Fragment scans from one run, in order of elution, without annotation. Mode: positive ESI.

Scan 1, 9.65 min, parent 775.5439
strong (>30%): 775.534
medium (5-30%): 469.277 773.515
weak (<5%): 158.966 226.951 470.282 495.290 521.309 547.325 548.324

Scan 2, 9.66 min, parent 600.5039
strong (>30%): 179.072 226.949 250.258 294.942 300.300 478.452 564.630 598.393 598.482 598.537

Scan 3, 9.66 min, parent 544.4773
strong (>30%): 129.102 247.206 452.315 479.306 499.452 503.428 523.492 530.808 542.452 542.500

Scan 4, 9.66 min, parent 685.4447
strong (>30%): 685.435
medium (5-30%): 155.117 209.009 251.237 429.333 566.486 618.414 620.534 627.526 683.531

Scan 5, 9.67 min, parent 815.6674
strong (>30%): 749.514 815.660
medium (5-30%): 233.145 260.119 353.268 748.561 750.513 811.529 812.579 813.628

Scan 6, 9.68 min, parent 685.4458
strong (>30%): 685.436
weak (<5%): 146.114 362.924 589.838 616.286 618.519 682.751 683.425 683.519 683.703

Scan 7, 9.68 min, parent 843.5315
strong (>30%): 775.532 776.536
medium (5-30%): 158.965 226.949 294.936 469.275 586.438 777.531 797.513 839.497

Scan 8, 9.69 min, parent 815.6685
strong (>30%): 748.568 749.515 749.563 750.519
medium (5-30%): 226.949 311.238 471.282 507.369 812.589 813.605

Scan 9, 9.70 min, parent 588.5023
strong (>30%): 313.273 586.478 588.496
medium (5-30%): 261.221 307.154 314.271 335.260 554.501 573.489 585.465

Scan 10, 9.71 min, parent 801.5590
strong (>30%): 226.951 497.301 521.308 799.532
medium (5-30%): 135.123 263.235 371.345 516.235 522.315 526.350

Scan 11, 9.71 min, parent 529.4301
strong (>30%): 529.423
medium (5-30%): 226.885 226.951 266.280 282.311 327.092 402.334 480.338 526.359 526.570

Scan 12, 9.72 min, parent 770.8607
strong (>30%): 497.307 519.290
medium (5-30%): 243.085 257.241 313.273 314.275 335.257 498.310 520.292 591.497

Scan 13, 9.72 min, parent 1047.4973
strong (>30%): 775.531 776.535
medium (5-30%): 497.303 519.292 777.535 797.508 1001.465 1043.670 1044.656 1045.700

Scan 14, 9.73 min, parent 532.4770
strong (>30%): 96.081 226.952 233.106 238.254 264.264 290.252 430.361 465.442 529.421 530.519

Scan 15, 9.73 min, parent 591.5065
strong (>30%): 313.273 335.258
medium (5-30%): 243.207 261.221 314.275 336.261 573.485 574.488 588.494 589.497

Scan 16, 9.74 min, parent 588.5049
strong (>30%): 313.272 335.258 573.491
medium (5-30%): 95.083 135.115 239.232 261.220 314.280 574.484 586.481

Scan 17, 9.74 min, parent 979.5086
strong (>30%): 519.286 775.533 776.534 934.495
medium (5-30%): 497.311 537.295 777.543 797.503 933.507 935.495

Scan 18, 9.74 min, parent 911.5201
strong (>30%): 775.530 776.535
medium (5-30%): 497.301 519.292 777.535 778.538 908.608 909.554 909.594
weak (<5%): 909.691

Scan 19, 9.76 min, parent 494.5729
strong (>30%): 494.566
weak (<5%): 96.079 208.207 226.215 270.311 278.286 330.170 391.695 442.736 492.475

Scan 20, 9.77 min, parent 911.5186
strong (>30%): 775.532 776.539
medium (5-30%): 497.307 498.306 519.303 777.540 778.542 909.656
weak (<5%): 163.146 777.434

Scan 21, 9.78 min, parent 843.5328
strong (>30%): 775.533 776.535
medium (5-30%): 497.308 777.540 797.514
weak (<5%): 498.314 519.292 778.544 798.514

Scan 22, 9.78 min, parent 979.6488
strong (>30%): 775.529 776.534 933.492
medium (5-30%): 226.949 673.374 723.403 798.520 803.554 977.628 977.746

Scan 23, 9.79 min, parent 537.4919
strong (>30%): 537.486
medium (5-30%): 236.236 262.250 264.265 270.316 472.908 518.498 534.484 534.586 535.485

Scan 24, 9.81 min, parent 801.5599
strong (>30%): 495.292 497.299 519.287 523.323 524.339 799.427 799.535 799.597
medium (5-30%): 226.951 496.297

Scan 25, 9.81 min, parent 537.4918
strong (>30%): 534.485 535.487
medium (5-30%): 262.246 263.253 264.265 516.481 517.487 518.490 519.500 535.596

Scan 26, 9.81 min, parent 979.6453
strong (>30%): 775.532 776.536 979.634
medium (5-30%): 497.307 519.287 673.388 777.538 797.514 933.501 934.488

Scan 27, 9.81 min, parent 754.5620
strong (>30%): 750.522 751.519 754.554
medium (5-30%): 313.269 688.438 710.384 711.382 712.372 752.529 752.650

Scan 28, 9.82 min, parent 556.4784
strong (>30%): 322.307 329.251 330.231 418.205 468.456 485.390 497.466 512.485 553.614 554.377

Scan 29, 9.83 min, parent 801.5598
strong (>30%): 801.548
medium (5-30%): 226.950 339.285 497.301 519.290 519.332 523.320 524.327 737.511 799.524

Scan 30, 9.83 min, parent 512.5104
strong (>30%): 208.203 242.246 252.268 270.280 494.492 495.490 509.585 510.568
medium (5-30%): 226.955 250.257

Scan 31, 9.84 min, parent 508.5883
strong (>30%): 242.247 252.266 270.274 492.478 494.491 506.533 506.570
medium (5-30%): 256.296 393.848 438.149

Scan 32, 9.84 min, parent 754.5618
strong (>30%): 709.380 710.388 711.378 712.375 750.526 751.533 752.532 754.551
medium (5-30%): 574.494 586.262

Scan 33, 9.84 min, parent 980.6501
strong (>30%): 775.531 776.533 980.641
medium (5-30%): 158.961 430.922 497.304 777.539 915.602 933.490 934.488

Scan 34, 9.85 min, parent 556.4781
strong (>30%): 556.470
weak (<5%): 263.265 285.249 468.445 536.498 554.362

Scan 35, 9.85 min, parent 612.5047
strong (>30%): 612.496
medium (5-30%): 610.458
weak (<5%): 264.260 330.227 346.269 479.297 547.290 572.889 609.398 610.642

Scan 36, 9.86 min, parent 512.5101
strong (>30%): 242.246 270.277 494.488 509.583
medium (5-30%): 240.267 252.266 271.273 288.289 495.495 510.566

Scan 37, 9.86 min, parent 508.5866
strong (>30%): 494.488 508.580
medium (5-30%): 210.190 242.248 254.283 264.266 270.281 270.312 464.969 492.473

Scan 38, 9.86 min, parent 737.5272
strong (>30%): 737.519
medium (5-30%): 158.965 226.952 256.097 469.273 470.270 600.496 601.492 735.483 735.604

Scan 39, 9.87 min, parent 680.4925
strong (>30%): 612.492 613.499
medium (5-30%): 336.222 429.094 482.540 614.499 677.455 677.536 678.444 678.559

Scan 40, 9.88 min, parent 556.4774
strong (>30%): 556.470
medium (5-30%): 278.277
weak (<5%): 279.160 285.245 493.072 506.494 524.344 536.433 536.504 537.510

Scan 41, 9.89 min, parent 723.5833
strong (>30%): 588.495 589.496 685.438 686.432
medium (5-30%): 468.345 590.502 606.471 720.494 721.505 721.565

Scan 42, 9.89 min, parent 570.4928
strong (>30%): 570.485
medium (5-30%): 226.958 262.252 263.256 531.494 549.508 550.510
weak (<5%): 251.250 281.269 304.261

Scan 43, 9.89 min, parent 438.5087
strong (>30%): 438.503
weak (<5%): 156.167 242.277 301.162 305.179 372.166 373.154 379.195 396.064 398.976

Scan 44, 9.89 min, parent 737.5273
strong (>30%): 737.517
medium (5-30%): 176.080 469.279 600.498 733.525 734.464 734.501 734.629 735.500 735.546

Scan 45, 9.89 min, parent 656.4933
strong (>30%): 588.495 589.498
medium (5-30%): 586.478 590.504 610.478 653.527
weak (<5%): 315.229 591.496 593.301 611.484

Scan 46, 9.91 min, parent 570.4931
strong (>30%): 570.485
medium (5-30%): 226.953 262.253 263.255 531.499 549.510 550.511
weak (<5%): 158.967 233.224 286.272

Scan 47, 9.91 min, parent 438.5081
strong (>30%): 438.504
medium (5-30%): 363.885
weak (<5%): 165.951 215.256 240.258 242.280 250.175 436.414

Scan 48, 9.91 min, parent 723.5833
strong (>30%): 685.434 686.438
medium (5-30%): 588.495 589.498 687.448 723.574
weak (<5%): 590.500 703.437 721.474 721.560

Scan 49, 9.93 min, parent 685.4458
strong (>30%): 685.437
weak (<5%): 684.524 685.563

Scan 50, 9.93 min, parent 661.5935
strong (>30%): 439.198 495.269 510.551 590.497 594.395 594.496 596.511 607.402 659.461 659.522

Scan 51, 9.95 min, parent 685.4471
strong (>30%): 685.436

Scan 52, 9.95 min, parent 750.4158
strong (>30%): 709.381 710.382 711.379
medium (5-30%): 469.274 685.431 686.437 712.383 713.384
weak (<5%): 653.314 687.439

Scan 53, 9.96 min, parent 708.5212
strong (>30%): 495.265 496.268 551.325 664.453 706.592
medium (5-30%): 607.387 663.451 665.445 667.340 706.518

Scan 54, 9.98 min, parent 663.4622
strong (>30%): 495.268 607.388 661.583 663.453
medium (5-30%): 439.204 496.269 551.325 600.494 608.390 661.489

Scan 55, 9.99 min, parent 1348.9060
strong (>30%): 685.436 686.437
medium (5-30%): 687.434 688.446 727.463
weak (<5%): 226.952 362.933 594.882 703.454 726.457

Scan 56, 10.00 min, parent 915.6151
strong (>30%): 226.950 775.526 776.528 913.516
medium (5-30%): 251.125 257.098 336.931 362.925 403.086 913.740

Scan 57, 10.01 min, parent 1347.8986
strong (>30%): 685.435 686.437
medium (5-30%): 226.956 687.441 703.448 1347.879
weak (<5%): 431.390 686.583 726.454 775.550

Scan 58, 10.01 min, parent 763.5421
strong (>30%): 685.437 761.547 763.531
medium (5-30%): 224.070 293.217 483.288 507.291 665.465 686.438 688.448

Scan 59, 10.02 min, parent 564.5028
strong (>30%): 564.499
medium (5-30%): 158.963 226.951 252.267 362.925 430.919 530.498 544.518 548.500 549.506

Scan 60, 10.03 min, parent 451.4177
strong (>30%): 451.413
weak (<5%): 206.196 242.296 259.026 274.155 315.169 447.237 449.255 449.296 449.449

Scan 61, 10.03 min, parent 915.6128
strong (>30%): 775.531 776.535 915.602
medium (5-30%): 226.950 661.489 777.536 912.611 913.607 913.683 913.743

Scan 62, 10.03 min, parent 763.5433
strong (>30%): 226.950 686.424 761.552 763.534
medium (5-30%): 218.930 497.305 507.289 535.270 685.435 697.473

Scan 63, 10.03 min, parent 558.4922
strong (>30%): 558.484
medium (5-30%): 297.293 436.202 437.496 479.323 485.364 518.418 538.505 556.464 556.575

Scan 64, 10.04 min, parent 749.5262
strong (>30%): 709.380 710.384 711.378
medium (5-30%): 469.279 685.430 695.345 712.385 747.854
weak (<5%): 335.267 746.844

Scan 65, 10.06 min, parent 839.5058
strong (>30%): 775.534 776.534
medium (5-30%): 226.951 279.190 497.309 498.906 519.295 702.866 797.510 837.571

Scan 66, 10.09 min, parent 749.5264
strong (>30%): 709.378 711.378
medium (5-30%): 273.190 469.282 494.565 693.349 710.381 712.374 746.854 747.571

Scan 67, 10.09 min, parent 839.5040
strong (>30%): 226.952 775.532 776.535
medium (5-30%): 158.968 430.914 497.299 498.900 702.850 837.529 837.573

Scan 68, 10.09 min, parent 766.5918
strong (>30%): 158.962 226.955 764.538 766.581
medium (5-30%): 301.169 498.896 685.438 687.448 700.419 763.547

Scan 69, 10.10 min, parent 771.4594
strong (>30%): 226.950 335.256 430.912 497.307 498.900 519.290 566.890 767.577 769.564 769.582

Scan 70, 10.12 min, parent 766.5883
strong (>30%): 226.952 632.425 763.532 764.548 766.580
medium (5-30%): 158.962 362.922 430.912 695.489 764.462

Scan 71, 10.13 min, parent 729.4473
strong (>30%): 685.435 686.440 729.437
medium (5-30%): 662.455 687.442 697.416 698.418 725.526 726.518 727.552

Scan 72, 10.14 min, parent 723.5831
strong (>30%): 685.434 686.434
medium (5-30%): 589.497 652.551 653.549 687.443 719.503 721.559
weak (<5%): 588.493 674.539

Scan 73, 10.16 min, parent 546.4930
strong (>30%): 227.119 273.102 274.940 283.249 293.292 339.288 361.232 480.329 530.501 544.450

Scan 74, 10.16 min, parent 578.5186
strong (>30%): 578.512
medium (5-30%): 132.987 173.135 239.263 268.296 352.323 492.554 560.502 561.506 576.494

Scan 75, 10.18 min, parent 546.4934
strong (>30%): 276.934 358.156 374.443 479.328 480.308 495.320 508.344 530.503 544.482 544.521

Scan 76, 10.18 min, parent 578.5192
strong (>30%): 578.511
medium (5-30%): 166.123 262.253 282.309 290.286 302.910 492.551 575.400 576.411 576.493

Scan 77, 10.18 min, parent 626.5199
strong (>30%): 546.487 558.483 559.494 623.413 624.629 624.666
medium (5-30%): 236.121 304.266 340.355 556.478

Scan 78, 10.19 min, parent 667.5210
strong (>30%): 226.950 362.926 438.221 511.557 534.492 600.496 664.458 664.543 665.426 665.484

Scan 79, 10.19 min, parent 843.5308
strong (>30%): 775.529 776.534
medium (5-30%): 226.956 497.309 497.351 519.288 777.536 839.490 840.495 841.493

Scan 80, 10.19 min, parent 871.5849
strong (>30%): 533.265 593.272 801.544 802.555 871.576
medium (5-30%): 226.952 534.263 592.273 594.279 867.568

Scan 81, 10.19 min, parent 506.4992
strong (>30%): 250.254 256.262 271.322 349.288 369.155 390.758 503.505 504.371 504.402 504.469

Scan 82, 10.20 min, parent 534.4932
strong (>30%): 534.486
medium (5-30%): 262.252 518.494 519.497
weak (<5%): 263.254 280.262 500.484 520.499 531.529 532.466

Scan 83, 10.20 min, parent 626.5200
strong (>30%): 558.485 626.513
medium (5-30%): 340.360 559.486
weak (<5%): 235.159 279.194 385.277 560.497 624.496 624.642

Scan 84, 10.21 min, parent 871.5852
strong (>30%): 533.254 592.274 593.274 594.280 801.553 871.574
medium (5-30%): 158.963 226.951 534.257 802.552

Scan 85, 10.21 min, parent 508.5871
strong (>30%): 266.282 494.494
medium (5-30%): 148.036 158.961 228.233 235.128 246.250 264.261 284.293 506.564

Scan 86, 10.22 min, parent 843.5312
strong (>30%): 775.530 776.537 839.485
medium (5-30%): 208.090 226.950 462.237 497.305 777.541 840.495 841.488

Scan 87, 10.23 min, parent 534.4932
strong (>30%): 262.253 518.493 534.486
medium (5-30%): 250.252 263.255 264.267 280.266 500.486 519.498 531.531

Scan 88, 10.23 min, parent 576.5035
strong (>30%): 576.496
medium (5-30%): 573.445
weak (<5%): 480.507 561.522 573.505 573.767 574.393 574.430 574.471 574.508

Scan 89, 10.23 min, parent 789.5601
strong (>30%): 789.549
medium (5-30%): 277.136 497.308 498.311 511.327 533.264 535.264 536.275 787.530 787.590

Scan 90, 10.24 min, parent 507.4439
strong (>30%): 256.259 284.294 507.438
medium (5-30%): 196.200 226.952 264.274 271.322 491.426 504.403 505.807

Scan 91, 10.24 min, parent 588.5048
strong (>30%): 255.970 256.256 257.236 275.072 307.119 421.203 555.850 570.520 585.505 586.509

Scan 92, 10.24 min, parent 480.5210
strong (>30%): 480.515
medium (5-30%): 66.018 228.230 242.284 256.261 257.293 297.297 435.442 445.291 478.520

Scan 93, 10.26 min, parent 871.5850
strong (>30%): 533.253 592.270 593.273 594.281
medium (5-30%): 158.962 226.950 534.257 595.282 801.552 869.617

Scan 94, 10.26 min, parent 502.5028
strong (>30%): 502.496
medium (5-30%): 138.009 219.140 221.130 226.954 228.955 236.063 301.180 435.766 500.514

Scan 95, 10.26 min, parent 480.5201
strong (>30%): 480.513
medium (5-30%): 174.928 228.257 234.140 256.264 257.268 476.482 478.229 478.435 478.536

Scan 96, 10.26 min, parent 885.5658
strong (>30%): 226.950 461.221 575.260 816.641 817.528 825.529 881.615 881.655 882.560 882.652

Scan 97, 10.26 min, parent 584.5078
strong (>30%): 137.094 142.947 242.928 279.190 379.915 546.495 560.953 581.367 582.482 582.560

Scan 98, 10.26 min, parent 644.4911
strong (>30%): 576.496 577.498
medium (5-30%): 495.493 574.487 578.508 579.508 584.515 641.521 642.414 642.494

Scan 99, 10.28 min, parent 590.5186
strong (>30%): 588.499 590.512
medium (5-30%): 158.963 193.195 320.257 335.253 498.910 587.427 587.473 587.927

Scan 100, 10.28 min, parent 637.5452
strong (>30%): 637.539
medium (5-30%): 158.962 226.948 362.926 379.199 430.911 437.147 572.502 634.537 635.416

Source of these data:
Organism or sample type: Cyanobacteria
Acquired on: maXis
Preparation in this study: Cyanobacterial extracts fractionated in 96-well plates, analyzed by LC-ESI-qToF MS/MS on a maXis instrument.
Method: LC-ESI-qToF MS/MS, maXis
Data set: Cyanobacteria
